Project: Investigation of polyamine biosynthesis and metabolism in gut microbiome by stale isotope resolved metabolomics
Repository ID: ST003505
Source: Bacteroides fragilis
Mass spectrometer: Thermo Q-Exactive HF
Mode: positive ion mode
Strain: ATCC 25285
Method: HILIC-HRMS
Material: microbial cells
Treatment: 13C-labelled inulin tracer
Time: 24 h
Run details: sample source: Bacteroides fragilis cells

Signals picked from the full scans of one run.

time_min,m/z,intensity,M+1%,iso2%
7.57,264.6607,3.6e5,-,-
7.57,469.7146,3.6e5,-,-
7.57,546.2708,2.2e5,-,-
7.58,305.1345,6.3e5,-,-
7.58,528.3142,5.5e5,-,-
7.58,279.1660,4.3e5,-,-
7.58,213.1235,2.5e5,-,-
7.58,297.1448,2.4e5,-,-
7.59,206.1025,1.1e6,-,-
7.59,115.9849,8.4e5,-,-
7.59,182.0715,7.7e5,-,-
7.59,182.0889,4.6e5,-,-
7.59,135.0680,2.9e5,-,-
7.61,182.0737,7.2e5,-,-
7.61,147.0442,6.9e5,-,-
7.61,150.0584,5.8e5,-,-
7.61,152.0568,5.6e5,-,-
7.61,235.1190,2.2e5,-,-
7.62,166.0864,2.0e6,9,-
7.62,86.0970,6.6e5,-,-
7.62,130.0501,4.4e5,-,-
7.62,120.0810,3.3e5,-,-
7.62,202.1803,2.6e5,-,-
7.62,209.1032,2.4e5,-,-
7.63,114.0666,4.4e5,-,-
7.64,184.0856,4.4e5,-,-
7.64,219.1341,3.8e5,-,-
7.64,275.1351,3.2e5,-,-
7.64,217.0821,2.6e5,-,-
7.65,116.1428,9.2e5,-,-
7.65,182.0911,7.9e5,-,-
7.65,556.3203,5.6e5,-,-
7.65,182.2207,4.2e5,-,-
7.65,107.0498,2.2e5,-,-
7.65,80.3919,2.2e5,-,-
7.66,123.0443,1.4e6,-,-
7.66,72.0815,4.1e5,-,-
7.66,183.0779,2.8e5,-,-
7.66,95.0497,2.5e5,-,-
7.66,161.9943,2.1e5,-,-
7.67,176.0919,1.9e6,-,-
7.67,104.0710,1.8e6,-,-
7.67,59.0612,1.2e6,-,-
7.67,119.0494,8.8e5,-,-
7.67,116.0665,8.4e5,-,-
7.67,152.0568,7.8e5,-,-
7.67,134.0601,4.6e5,-,-
7.67,363.1551,4.2e5,-,-
7.67,203.1026,3.3e5,-,-
7.67,162.1040,3.2e5,-,-
7.67,180.0690,3.1e5,-,-
7.67,161.0922,3.0e5,-,-
7.67,249.0905,2.8e5,-,-
7.67,157.0974,2.3e5,-,-
7.68,143.0816,1.3e6,-,-
7.68,519.4158,8.2e5,38,-
7.68,91.0548,4.2e5,-,-
7.68,318.2220,3.0e5,-,-
7.68,149.0236,2.6e5,-,-
7.68,195.0881,2.3e5,-,-
7.69,278.6639,1.8e6,10,-
7.69,194.0449,1.3e6,10,-
7.69,201.0871,3.2e5,-,-
7.69,247.6580,3.0e5,-,-
7.69,183.0787,2.8e5,-,-
7.69,418.2660,2.2e5,-,-
7.70,357.2133,5.2e5,-,-
7.70,149.0268,4.2e5,-,-
7.70,308.1594,3.4e5,-,-
7.70,247.1403,2.2e5,-,-
7.71,188.0354,2.3e5,-,-
7.73,419.2321,2.3e5,-,-
7.74,134.0814,2.4e6,-,-
7.74,317.2185,1.7e6,-,-
7.74,199.0827,1.5e6,11,-
7.74,171.1130,1.3e6,-,-
7.74,307.6576,7.0e5,-,-
7.74,162.1045,3.8e5,-,-
7.74,257.1427,3.1e5,-,-
7.74,230.0773,2.6e5,-,-
7.74,160.0968,2.4e5,-,-
7.75,234.1086,5.4e5,-,-
7.75,385.2196,4.7e5,-,-
7.75,172.1207,3.7e5,-,-
7.75,388.2558,2.3e5,-,-
7.76,154.0976,2.2e5,-,-
7.77,164.1165,4.1e5,-,-
7.78,166.0864,1.2e6,-,-
7.78,162.2294,4.1e5,-,-
7.78,162.1196,3.7e5,-,-
7.79,159.1130,2.7e5,-,-
7.80,199.1317,2.2e5,-,-
7.80,237.6373,2.2e5,-,-
7.81,213.0985,2.0e6,9,6
7.81,261.1559,8.7e5,-,-
7.81,190.1076,7.1e5,-,-
7.81,193.0645,3.7e5,-,-
7.81,343.2340,3.2e5,-,-
7.82,148.0969,2.4e6,7,-
7.82,145.0973,1.3e6,-,-
7.82,339.1400,2.3e5,-,-
7.82,193.0822,2.1e5,-,-
7.83,60.0564,5.1e5,-,-
7.83,366.3733,3.7e5,-,-
7.83,163.1097,3.0e5,-,-
7.84,249.6471,2.4e5,-,-
7.85,124.0396,9.8e5,-,-
7.85,190.0905,2.2e5,-,-
7.86,419.2146,4.6e5,-,-
7.87,194.0848,1.6e6,-,-
7.87,337.3296,2.4e5,-,-
7.87,304.8711,2.2e5,-,-
7.87,450.2561,2.1e5,-,-
7.88,189.0872,2.7e6,-,-
7.88,282.1186,2.2e6,14,-
7.88,147.0224,1.4e6,-,-
7.88,342.1773,1.2e6,38,-
7.88,214.1188,1.1e6,12,-
7.88,249.1453,1.1e6,-,-
7.88,347.2291,8.6e5,-,-
7.88,277.6561,6.4e5,32,-
7.88,340.3484,6.0e5,-,-
7.88,162.1206,4.9e5,-,-
7.88,245.1611,4.9e5,17,-
7.88,384.1879,3.0e5,-,-
7.88,261.1197,2.2e5,-,-
7.89,257.0851,1.3e6,-,-
7.89,288.2032,1.3e6,13,-
7.89,264.1079,3.4e5,-,-
7.89,346.0550,2.6e5,-,-
7.90,59.0612,1.1e6,-,-
7.90,162.1061,3.9e5,-,-
7.90,370.1723,2.6e5,-,-
7.90,419.7160,2.6e5,-,-
7.91,124.0396,1.3e6,9,-
7.91,206.0484,3.8e5,-,-
7.94,587.2667,2.9e5,-,-
7.95,59.0612,1.2e6,-,-
7.97,124.0396,1.3e6,-,-
7.97,144.1021,1.1e6,-,-
7.97,355.3684,1.1e6,-,-
7.97,334.1797,3.4e5,-,-
7.97,229.0934,3.3e5,-,-
7.97,129.0661,2.9e5,-,-
7.97,450.1610,2.5e5,-,-
7.97,422.2503,2.5e5,-,-
7.97,295.6611,2.4e5,-,-
7.98,417.1917,1.5e6,20,-
7.98,427.2303,8.6e5,-,-
7.98,310.3105,5.8e5,-,-
7.98,216.6265,2.3e5,-,-
8.01,124.0396,8.6e5,-,-
8.02,203.0528,2.8e5,-,-
8.03,59.0612,1.2e6,-,-
8.03,133.0610,8.7e5,-,-
8.03,323.1608,4.1e5,33,-
8.04,114.0917,9.6e5,-,-
8.04,120.0658,6.8e5,-,-
8.05,229.1185,1.8e6,14,-
8.05,361.1720,5.9e5,-,-
8.05,176.1112,4.8e5,-,-
8.05,275.0697,2.2e5,-,-
8.05,231.0978,2.1e5,-,-
8.06,274.1875,1.8e6,13,6
8.06,384.4032,7.4e5,16,-
8.06,272.1341,2.9e5,-,-
8.07,303.2028,3.9e5,-,-
8.08,59.0612,1.2e6,-,-
8.09,427.7320,3.8e5,-,-
8.09,441.4053,3.8e5,-,-
8.09,243.1454,2.2e5,-,-
8.10,299.1716,8.4e5,38,-
8.11,440.2384,1.6e6,-,-
8.12,231.1454,8.6e5,-,-
8.12,105.0744,2.9e5,-,-
8.12,130.0502,2.5e5,-,-
8.12,241.1549,2.1e5,-,-
8.15,440.7396,7.9e5,30,-
8.15,300.1668,5.8e5,12,-
8.15,333.2135,5.3e5,14,-
8.15,417.2458,2.5e5,-,-
8.15,390.2119,2.2e5,-,-
8.16,345.2247,1.5e6,14,-
8.16,386.2400,1.3e6,18,-
8.16,193.6238,5.8e5,16,-
8.16,256.1533,4.2e5,-,-
8.17,217.1549,4.0e5,-,-
8.17,112.0761,2.8e5,-,-
8.19,385.1291,2.7e6,17,-
8.19,120.0659,2.1e6,-,-
8.19,333.1720,3.0e5,31,-
8.19,389.2395,2.1e5,-,-
8.20,132.1021,2.1e6,-,-
8.20,59.0612,1.4e6,-,-
8.20,136.0620,2.6e5,-,-
8.20,114.0667,2.2e5,-,-
8.22,211.1080,5.8e5,15,-
8.22,102.0554,3.8e5,-,-
8.25,272.1607,3.2e5,-,-
8.26,203.1393,2.1e6,11,-
8.26,204.0981,7.5e5,-,-
8.26,356.3720,3.1e5,-,-
8.26,234.0773,2.3e5,-,-
8.27,336.3262,7.3e5,-,-
8.27,178.0712,3.9e5,-,-
8.27,640.2936,2.8e5,55,-
8.27,385.6972,2.7e5,-,-
8.27,341.0474,2.6e5,-,-
8.28,214.0910,6.4e5,-,-
8.29,361.2083,3.0e5,-,-
8.30,641.3370,3.5e5,-,-
8.30,232.1399,3.4e5,-,-
8.31,385.1956,6.3e5,-,-
8.31,224.1131,4.6e5,-,-
8.31,306.6770,3.1e5,-,-
8.32,111.0557,3.5e5,-,-
8.33,59.0612,1.4e6,-,-
8.33,122.0815,1.2e6,-,-
8.34,102.0554,1.3e6,-,-
8.34,205.0685,5.7e5,-,-
8.36,322.6717,3.1e5,-,-
8.36,257.1428,2.3e5,-,-
8.38,59.0612,1.4e6,-,-
8.39,122.0815,1.6e6,5,-
8.41,74.0607,1.1e6,-,-
8.41,288.6301,3.7e5,41,-
8.42,122.0815,1.9e6,5,-
8.42,236.1500,3.7e5,28,-
8.43,443.7138,2.3e6,43,-
8.43,471.2928,1.5e6,-,-
8.43,318.1298,9.3e5,-,-
8.43,134.0813,8.1e5,-,-
8.43,220.0641,4.2e5,-,-
8.46,150.1126,2.8e5,-,-
8.46,117.0662,2.2e5,-,-
8.47,472.2961,3.6e5,-,-
8.48,320.1455,3.8e5,-,-
8.48,313.0524,2.4e5,-,-
8.49,163.0715,3.4e5,-,-
8.49,228.1078,2.4e5,-,-
8.50,233.1134,1.7e6,-,-
8.50,241.1296,1.0e6,-,-
8.51,442.2416,2.5e5,-,-
8.51,256.1657,2.4e5,-,-
8.52,290.1350,6.6e5,-,-
8.52,365.1621,5.5e5,32,-
8.52,331.2089,3.4e5,-,-
8.52,548.7492,2.8e5,-,-
8.52,441.2285,2.4e5,-,-
8.53,120.1415,3.3e5,-,-
8.53,365.1821,2.2e5,-,-
8.54,304.8716,2.7e5,-,-
8.56,403.0843,2.7e5,-,-
8.57,384.2062,2.4e6,13,-
8.57,440.2250,1.3e6,-,-
8.57,383.2039,1.0e6,-,-
8.57,120.0605,8.7e5,-,-
8.57,351.6841,6.3e5,-,-
8.57,422.2499,6.1e5,18,-
8.57,462.2381,3.7e5,-,-
8.57,142.0476,3.5e5,-,-
8.57,374.2400,3.0e5,-,-
8.58,457.4002,1.8e6,-,-
8.58,234.0974,1.6e6,11,-
8.58,303.2028,9.1e5,-,-
8.58,315.2029,4.5e5,-,-
8.58,357.1884,3.2e5,-,-
8.58,84.0450,3.0e5,-,-
8.58,360.1506,2.6e5,-,-
8.58,120.0741,2.6e5,-,-
8.59,205.1185,3.3e5,-,-
8.59,119.9194,2.1e5,-,-
8.60,231.6229,2.5e5,-,-
8.60,335.1695,2.3e5,-,-
8.61,220.6346,2.8e5,-,-
8.61,216.0869,2.1e5,-,-
8.61,245.1247,2.1e5,-,-
8.62,351.1826,1.6e6,-,-
8.62,384.7078,9.6e5,-,-
8.62,458.4035,5.1e5,16,-
8.62,330.1297,3.0e5,-,-
8.62,290.1711,2.2e5,-,-
8.65,119.9918,3.6e5,-,-
8.65,120.1417,2.6e5,-,-
8.67,101.0795,6.5e5,-,-
8.67,499.7545,2.5e5,-,-
8.67,352.1855,2.2e5,-,-
8.68,111.0557,1.8e6,-,-
8.68,120.0709,8.8e5,-,-
8.68,121.0629,5.1e5,-,-
8.68,468.7490,4.6e5,59,-
8.68,389.2143,3.9e5,-,-
8.68,450.2560,3.8e5,-,-
8.68,260.6351,2.4e5,-,-
8.69,274.1874,2.4e6,-,-
8.69,355.1977,6.6e5,-,-
8.69,260.1717,5.6e5,-,-
8.69,534.2599,4.5e5,-,-
8.69,390.1618,3.5e5,-,-
8.69,503.2839,2.8e5,-,-
8.70,120.1403,4.6e5,-,-
8.70,418.7045,2.3e5,-,-
8.71,547.7649,5.9e5,-,-
8.71,418.7225,4.0e5,-,-
8.71,194.1177,3.3e5,-,-
8.71,162.0763,2.3e5,-,-
8.71,375.2238,2.2e5,-,-
8.72,124.0872,1.5e6,-,-
8.72,239.1391,5.8e5,-,-
8.72,275.1910,3.4e5,-,-
8.72,285.0292,3.0e5,-,-
8.72,161.0922,2.8e5,-,-
8.72,207.6212,2.5e5,-,-
8.72,209.6185,2.4e5,-,-
8.72,283.1403,2.3e5,-,-
8.73,231.1453,2.5e6,12,-
8.73,403.2325,5.3e5,20,-
8.73,342.6880,5.3e5,-,-
8.73,457.2223,5.2e5,-,-
8.73,396.3950,5.1e5,-,-
8.73,430.1932,4.2e5,-,-
8.73,212.1395,3.0e5,-,-
8.73,360.2243,2.9e5,-,-
8.73,278.1482,2.8e5,-,-
8.73,675.6757,2.3e5,-,-
8.74,408.2344,3.0e5,-,-
8.75,257.8726,3.0e5,-,-
8.76,320.1664,2.4e5,-,-
8.77,147.0846,4.1e5,-,-
8.79,436.6912,2.6e5,-,-
8.80,392.2039,2.7e5,71,-
8.81,284.0259,2.7e6,-,-
8.81,372.2242,1.7e6,-,-
8.81,59.0612,1.5e6,-,-
8.81,164.0920,7.5e5,-,-
8.81,279.1591,7.0e5,-,-
8.81,306.6585,4.8e5,32,-
8.81,548.2667,4.1e5,-,-
8.81,457.7238,3.2e5,-,-
8.81,192.0326,2.8e5,-,-
8.81,336.0874,2.6e5,-,-
8.81,329.0836,2.6e5,-,-
8.81,505.5721,2.5e5,-,-
8.82,128.0708,3.6e5,-,-
8.82,302.1583,3.6e5,-,-
8.82,89.0796,3.4e5,-,-
8.83,132.0657,2.6e6,-,-
8.83,286.0217,2.7e5,-,-
8.84,132.0769,1.2e6,-,-
8.84,258.3980,2.6e5,-,-
8.84,195.6155,2.5e5,-,-
8.85,186.6159,4.0e5,-,-
8.85,82.0534,3.3e5,-,-
8.86,156.0828,8.0e5,-,-
8.86,257.8710,3.7e5,-,-
8.86,256.9142,2.8e5,-,-
8.86,155.5140,2.3e5,-,-
8.87,400.2306,1.0e6,21,-
8.87,554.3047,1.0e6,-,-
8.87,280.0920,9.6e5,-,-
8.87,233.1070,8.8e5,-,-
8.87,304.8739,5.1e5,-,-
8.87,64.5267,5.0e5,-,-
8.87,221.6241,3.6e5,-,-
8.87,446.2611,3.5e5,-,-
8.87,373.2277,3.5e5,-,-
8.87,125.0007,3.1e5,-,-
8.87,64.5278,3.0e5,-,-
8.87,190.0824,3.0e5,-,-
8.87,367.1648,3.0e5,-,-
8.87,156.0911,3.0e5,-,-
8.87,222.1126,2.9e5,-,-
8.87,506.2711,2.8e5,-,-
8.87,113.1077,2.6e5,-,-
8.87,259.3145,2.6e5,-,-
8.87,622.8088,2.6e5,-,-
8.87,155.0453,2.4e5,-,-
8.87,156.6428,2.4e5,-,-
8.87,512.2465,2.3e5,-,-
8.88,258.1230,1.1e6,-,-
8.88,285.1448,2.9e5,-,-
8.88,120.5767,2.3e5,-,-
8.90,155.9674,4.7e5,-,-
8.90,257.8774,3.6e5,-,-
8.91,112.0873,2.6e5,-,-
8.92,126.0222,7.4e5,-,-
8.92,104.1074,7.3e5,-,-
8.92,505.2253,2.3e5,-,-
8.93,126.0664,4.5e5,-,-
8.93,534.7587,4.1e5,-,-
8.93,82.0535,4.1e5,-,-
8.93,184.0736,3.6e5,-,-
8.93,93.0453,2.8e5,-,-
8.93,257.8244,2.4e5,-,-
8.93,96.0561,2.1e5,-,-
8.94,200.6189,1.7e6,17,-
8.94,95.0609,4.5e5,-,-
8.94,125.0008,2.8e5,-,-
8.95,157.0745,1.9e6,8,-
8.95,263.6528,3.7e5,-,-
